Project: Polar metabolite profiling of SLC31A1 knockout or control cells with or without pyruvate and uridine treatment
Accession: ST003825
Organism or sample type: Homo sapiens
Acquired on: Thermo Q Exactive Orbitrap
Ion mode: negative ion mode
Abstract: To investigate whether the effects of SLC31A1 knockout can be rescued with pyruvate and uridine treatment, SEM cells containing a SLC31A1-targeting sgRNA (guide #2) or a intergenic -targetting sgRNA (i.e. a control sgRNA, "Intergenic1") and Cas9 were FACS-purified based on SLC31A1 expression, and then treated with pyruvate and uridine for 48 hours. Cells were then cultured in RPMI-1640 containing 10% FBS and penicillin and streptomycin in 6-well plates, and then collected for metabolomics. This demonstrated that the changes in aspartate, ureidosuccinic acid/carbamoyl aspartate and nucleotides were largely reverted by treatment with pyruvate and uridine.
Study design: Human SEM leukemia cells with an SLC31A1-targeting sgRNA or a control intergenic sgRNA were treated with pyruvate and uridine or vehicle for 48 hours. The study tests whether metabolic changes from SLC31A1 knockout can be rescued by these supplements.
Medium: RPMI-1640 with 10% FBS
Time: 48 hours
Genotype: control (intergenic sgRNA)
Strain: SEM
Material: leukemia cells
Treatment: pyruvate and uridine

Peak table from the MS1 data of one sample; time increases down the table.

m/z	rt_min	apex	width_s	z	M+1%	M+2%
166.999	8.28	1.7e5	12	-	-	-
109.041	8.28	1.6e5	25	-	-	-
375.075	8.28	1.2e5	11	-	-	-
185.009	8.28	1.2e5	8	-	-	-
371.046	8.28	1.1e5	5	-	-	-
403.069	8.28	9.6e4	6	-	-	-
564.953	8.28	9.4e4	15	-	-	-
448.078	8.28	9.0e4	5	-	-	-
471.054	8.28	8.4e4	5	-	-	-
309.083	8.28	7.4e4	5	-	-	-
333.027	8.28	7.0e4	5	-	-	-
145.062	8.31	4.9e5	6	-	-	-
159.030	8.31	1.8e5	17	-	-	-
162.970	8.31	1.5e5	12	-	-	-
175.044	8.31	1.4e5	11	-	-	-
421.080	8.31	1.1e5	9	-	-	-
479.085	8.31	9.0e4	3	-	-	-
359.062	8.31	8.0e4	5	-	-	-
250.065	8.31	7.9e4	5	-	-	-
350.055	8.31	7.1e4	6	-	-	-
245.078	8.31	7.1e4	8	-	-	-
353.054	8.33	3.8e5	35	-	-	-
110.025	8.33	2.8e5	31	-	-	-
381.049	8.33	2.3e5	20	-	-	-
153.031	8.33	2.2e5	33	-	-	-
166.015	8.33	2.0e5	24	-	-	-
351.074	8.33	1.9e5	9	-	-	-
229.035	8.33	1.9e5	8	-	-	-
125.007	8.33	1.6e5	17	-	-	-
170.010	8.33	1.5e5	12	-	-	-
407.062	8.33	1.0e5	17	-	-	-
321.027	8.33	1.0e5	5	-	-	-
165.997	8.33	9.3e4	6	-	-	-
230.986	8.33	9.0e4	5	-	-	-
129.031	8.33	8.8e4	9	-	-	-
352.071	8.33	8.7e4	3	-	-	-
106.023	8.33	8.5e4	6	-	-	-
469.083	8.33	8.0e4	12	-	-	-
331.068	8.36	6.0e5	11	-	-	-
135.025	8.36	5.9e5	15	-	-	-
201.052	8.36	3.2e5	14	-	-	-
155.035	8.36	2.7e5	28	-	-	-
200.998	8.36	2.0e5	21	-	-	-
215.056	8.36	2.0e5	16	-	-	-
593.101	8.36	1.6e5	17	1	14	-
219.175	8.36	1.5e5	21	-	-	-
222.992	8.36	1.4e5	8	-	-	-
162.041	8.36	1.4e5	9	-	-	-
163.081	8.36	1.2e5	8	-	-	-
112.004	8.36	9.2e4	6	-	-	-
371.064	8.36	8.8e4	5	-	-	-
335.028	8.36	7.3e4	5	-	-	-
397.099	8.36	7.1e4	5	-	-	-
327.057	8.38	3.0e5	16	1	4	-
237.062	8.38	1.1e6	17	1	8	-
155.000	8.38	9.4e5	28	-	-	-
371.019	8.38	7.9e5	18	1	14	9
231.062	8.38	3.7e5	13	-	-	-
165.020	8.38	3.2e5	34	-	-	-
148.994	8.38	2.9e5	39	-	-	-
179.020	8.38	2.4e5	18	-	-	-
84.009	8.38	2.0e5	17	-	-	-
234.062	8.38	1.9e5	27	-	-	-
145.027	8.38	1.5e5	8	-	-	-
411.097	8.38	1.3e5	22	-	-	-
90.028	8.38	1.2e5	6	-	-	-
429.089	8.38	1.1e5	5	-	-	-
356.056	8.38	8.6e4	5	-	-	-
377.053	8.38	8.1e4	5	-	-	-
280.983	8.38	7.9e4	12	-	-	-
315.056	8.38	7.0e4	5	-	-	-
392.092	8.41	3.4e5	14	-	-	-
212.002	8.41	2.5e5	25	-	-	-
402.014	8.41	1.7e5	11	-	-	-
228.000	8.41	1.5e5	14	-	-	-
143.035	8.41	1.5e5	18	-	-	-
148.022	8.41	1.3e5	15	-	-	-
303.466	8.41	1.2e5	15	-	-	-
277.144	8.41	1.1e5	6	-	-	-
238.978	8.41	9.4e4	5	-	-	-
284.041	8.41	7.6e4	5	-	-	-
304.067	8.41	7.6e4	19	-	-	-
114.056	8.41	7.5e4	11	-	-	-
441.106	8.41	7.1e4	6	-	-	-
165.032	8.43	7.8e5	10	-	-	-
165.030	8.43	3.4e5	16	-	-	-
233.067	8.43	2.7e5	4	-	-	-
91.022	8.43	2.2e5	28	-	-	-
221.066	8.43	1.9e5	4	-	-	-
108.004	8.43	1.6e5	20	-	-	-
185.987	8.43	1.3e5	6	-	-	-
237.125	8.43	1.3e5	4	-	-	-
317.051	8.43	1.0e5	15	-	-	-
255.051	8.43	7.3e4	4	-	-	-
168.012	8.46	1.4e6	15	-	-	-
203.020	8.46	1.1e6	15	-	-	-
336.063	8.46	1.1e6	16	-	-	-
353.071	8.46	4.7e5	9	-	-	-
369.085	8.46	4.0e5	13	1	27	-
255.992	8.46	3.4e5	12	-	-	-
